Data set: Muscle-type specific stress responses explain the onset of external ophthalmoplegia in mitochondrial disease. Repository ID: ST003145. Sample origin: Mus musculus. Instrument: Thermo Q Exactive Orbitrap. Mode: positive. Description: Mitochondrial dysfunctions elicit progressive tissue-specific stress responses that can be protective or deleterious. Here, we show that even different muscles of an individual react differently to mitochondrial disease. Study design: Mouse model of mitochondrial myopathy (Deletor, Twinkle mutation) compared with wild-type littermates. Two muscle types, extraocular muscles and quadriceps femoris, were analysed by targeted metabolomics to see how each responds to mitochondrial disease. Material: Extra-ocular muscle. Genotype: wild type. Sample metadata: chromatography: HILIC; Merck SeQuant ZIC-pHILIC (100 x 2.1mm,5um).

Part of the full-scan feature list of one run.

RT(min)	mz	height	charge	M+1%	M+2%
4.18	176.038	5.4e6	-	-	-
4.18	298.097	4.7e6	-	-	-
4.18	229.155	4.6e6	-	-	-
4.18	270.154	3.5e6	-	-	-
4.18	310.178	3.2e6	-	-	-
4.18	190.107	2.6e6	-	-	-
4.18	314.181	2.5e6	-	-	-
4.18	144.066	2.3e6	-	-	-
4.20	202.180	1.8e9	1	12	-
4.20	83.060	3.8e6	-	-	-
4.22	69.045	6.7e7	-	-	-
4.22	62.060	2.4e6	-	-	-
4.23	60.045	3.5e7	1	3	-
4.25	70.048	1.3e7	-	-	-
4.25	148.097	4.9e6	1	10	-
4.25	130.086	4.2e6	-	-	-
4.25	209.102	3.2e6	-	-	-
4.25	277.139	2.5e6	-	-	-
4.25	139.050	2.3e6	-	-	-
4.27	69.045	3.5e8	1	0	-
4.29	69.045	3.7e8	1	0	-
4.29	70.048	1.3e7	-	-	-
4.29	70.042	3.3e6	-	-	-
4.37	69.045	1.5e8	-	-	-
4.37	123.055	7.3e7	1	5	-
4.37	250.093	4.5e6	1	8	-
4.37	336.165	2.4e6	1	15	-
4.39	246.170	8.8e6	1	13	1
4.39	156.102	4.2e6	1	10	-
4.39	166.086	2.3e6	1	11	-
4.41	174.112	4.4e6	1	8	-
4.43	134.081	1.5e7	-	-	-
4.49	170.081	3.3e7	1	9	1
4.49	74.096	4.9e6	-	-	-
4.49	134.060	4.2e6	1	11	-
4.49	152.071	2.4e6	1	8	-
4.62	104.071	3.0e6	-	-	-
4.66	75.055	2.9e6	1	3	-
4.74	104.071	2.9e6	-	-	-
4.84	220.118	7.1e7	1	10	1
4.84	251.160	7.9e6	1	11	1
4.84	202.107	4.1e6	-	-	-
4.84	150.112	3.4e6	-	-	-
4.86	184.097	2.2e6	1	10	-
4.96	232.154	1.6e7	1	11	1
4.96	304.300	1.2e7	1	21	3
4.96	138.128	5.7e6	-	-	-
4.96	150.112	4.2e6	1	7	-
5.01	104.071	2.4e6	-	-	-
5.03	138.128	5.7e6	-	-	-
5.09	212.095	1.1e7	1	7	5
5.13	138.128	6.9e6	1	11	-
5.19	328.139	6.5e6	-	-	-
5.21	310.128	2.8e6	1	16	-
5.33	182.102	4.3e6	-	-	-
5.33	74.096	4.3e6	-	-	-
5.33	165.076	3.7e6	-	-	-
5.37	141.113	1.4e7	1	6	-
5.39	144.138	5.9e6	1	9	-
5.40	268.104	1.4e8	1	11	1
5.56	317.099	3.0e6	1	13	-
5.58	258.170	4.7e6	1	15	3
5.60	136.062	2.0e7	-	-	-
5.64	207.113	4.5e6	-	-	-
5.72	314.091	5.1e6	-	-	-
5.74	136.062	3.0e7	1	6	-
5.74	173.128	8.8e6	1	9	-
5.78	114.066	2.6e7	-	-	-
5.83	230.248	4.5e6	1	15	-
5.91	83.060	2.5e6	-	-	-
6.01	114.066	1.9e8	1	5	-
6.01	227.125	2.5e7	1	9	-
6.01	158.117	3.1e6	-	-	-
6.05	218.139	2.0e7	1	10	-
6.07	74.096	5.4e6	-	-	-
6.11	115.069	6.9e6	-	-	-
6.20	229.155	6.3e7	-	-	-
6.20	158.117	7.5e6	1	9	-
6.22	104.071	2.5e6	-	-	-
6.26	294.154	2.3e7	1	14	2
6.26	276.144	1.3e7	1	12	1
6.26	230.158	7.1e6	-	-	-
6.34	166.086	2.2e8	1	10	-
6.34	120.081	3.1e7	1	9	1
6.34	74.096	4.0e6	-	-	-
6.40	104.071	3.0e6	-	-	-
6.42	446.219	2.8e6	1	21	5
6.44	119.070	5.5e6	1	6	2
6.44	83.060	2.7e6	-	-	-
6.46	154.107	4.6e6	1	5	-
6.48	137.081	3.0e7	1	6	-
6.59	104.071	3.8e6	1	6	-
6.59	302.125	2.4e6	-	-	-
6.69	239.106	7.0e7	-	-	-
6.69	83.060	2.8e6	-	-	-
6.73	241.102	3.1e6	1	9	-
6.73	144.102	2.2e6	-	-	-
6.77	137.046	4.5e8	1	6	-
6.77	240.109	6.8e6	-	-	-
6.77	477.204	4.3e6	-	-	-
6.77	375.144	2.3e6	1	11	-
6.79	273.084	1.4e7	1	12	-
6.81	61.040	1.4e7	1	3	-
6.81	138.043	6.7e6	1	7	-
6.81	74.096	4.7e6	-	-	-
6.81	137.051	3.6e6	-	-	-
6.81	83.060	2.6e6	-	-	-
6.84	61.040	3.1e7	1	1	-
6.84	74.096	4.3e6	-	-	-
6.86	130.050	4.1e6	1	7	-
6.88	202.216	3.7e6	1	14	-
6.88	76.076	3.1e6	-	-	-
6.88	276.101	2.4e6	1	13	-
6.90	83.060	2.6e6	-	-	-
6.96	61.040	1.0e8	-	-	-
6.96	102.066	2.9e6	-	-	-
6.98	61.040	1.2e8	-	-	-
6.98	144.102	2.4e7	-	-	-
7.04	61.040	1.4e8	1	0	-
7.06	144.102	2.6e7	1	8	-
7.06	102.066	3.9e6	-	-	-
7.08	61.040	1.4e8	1	0	-
7.10	121.072	1.4e7	1	2	-
7.14	61.040	1.3e8	1	1	-
7.16	76.076	1.5e7	1	4	-
7.16	262.165	5.8e6	1	13	-
7.16	86.096	5.2e6	-	-	-
7.16	74.096	4.4e6	-	-	-
7.17	61.040	1.2e8	1	1	-
7.23	159.113	3.9e6	1	8	-
7.25	61.040	9.5e7	-	-	-
7.27	74.096	4.2e6	-	-	-
7.27	241.154	2.6e6	-	-	-
7.31	268.140	6.8e6	1	13	-
7.33	132.102	1.5e8	1	0	1
7.33	133.105	1.0e7	1	3	-
7.33	359.103	6.3e6	1	13	6
7.35	86.096	2.0e7	1	6	-
7.37	86.096	2.3e7	1	5	-
7.37	74.096	5.8e6	-	-	-
7.37	83.060	3.4e6	1	6	-
7.39	162.076	2.7e6	1	10	-
7.45	262.128	7.4e6	1	12	-
7.45	189.087	2.2e6	-	-	-
7.48	280.139	1.7e7	1	12	2
7.56	204.113	8.0e6	1	17	-
7.56	58.065	2.7e6	-	-	-
7.58	85.028	4.0e6	1	6	-
7.58	119.090	2.6e6	-	-	-
7.60	127.073	1.3e7	-	-	-
7.62	204.123	9.8e8	1	10	1
7.62	104.071	2.9e6	-	-	-
7.64	205.121	3.4e6	-	-	-
7.66	127.073	1.7e7	1	4	-
7.66	85.028	4.2e6	1	6	-
7.66	58.065	3.6e6	-	-	-
7.74	137.046	1.0e8	-	-	-
7.74	61.040	1.2e7	-	-	-
7.74	204.114	6.6e6	-	-	-
7.74	204.115	4.9e6	-	-	-
7.74	74.096	4.2e6	-	-	-
7.74	157.108	3.5e6	-	-	-
7.76	86.096	1.1e7	-	-	-
7.76	118.081	2.5e6	-	-	-
7.81	58.065	3.8e6	-	-	-
7.83	118.086	4.0e8	1	6	-
7.83	86.096	1.2e7	1	7	-
7.83	130.086	3.3e6	-	-	-
7.85	74.096	4.2e6	-	-	-
7.85	83.060	2.7e6	-	-	-
7.87	59.073	2.5e6	-	-	-
7.89	400.183	6.2e6	1	19	3
7.89	118.090	3.7e6	1	12	51
7.91	235.165	2.9e6	1	17	-
7.93	133.032	7.7e6	-	-	-
7.93	118.091	3.5e6	1	13	-
7.95	537.169	2.8e7	1	24	5
7.97	137.046	2.7e8	1	6	-
7.97	269.088	1.4e8	1	11	-
7.99	138.043	4.0e6	-	-	-
8.01	137.041	2.4e6	-	-	-
8.03	86.096	7.2e6	-	-	-
8.03	58.065	2.4e6	-	-	-
8.05	137.051	2.2e6	-	-	-
8.07	418.139	3.4e6	1	20	7
8.08	150.058	5.3e7	1	5	4
8.08	104.053	2.6e6	-	-	-
8.10	133.032	1.7e7	1	6	6
8.10	104.071	3.5e6	-	-	-
8.14	202.180	5.0e6	1	11	-
8.18	222.125	3.2e6	-	-	-
8.18	59.061	2.8e6	-	-	-
8.22	248.149	3.4e7	1	12	-
8.22	61.040	4.4e6	-	-	-
8.22	123.055	3.2e6	1	7	-
8.22	157.061	2.7e6	-	-	-
8.24	139.050	4.1e7	1	6	1
8.24	164.092	2.2e7	1	7	-
8.28	157.097	2.5e6	-	-	-
8.28	157.061	2.4e6	-	-	-
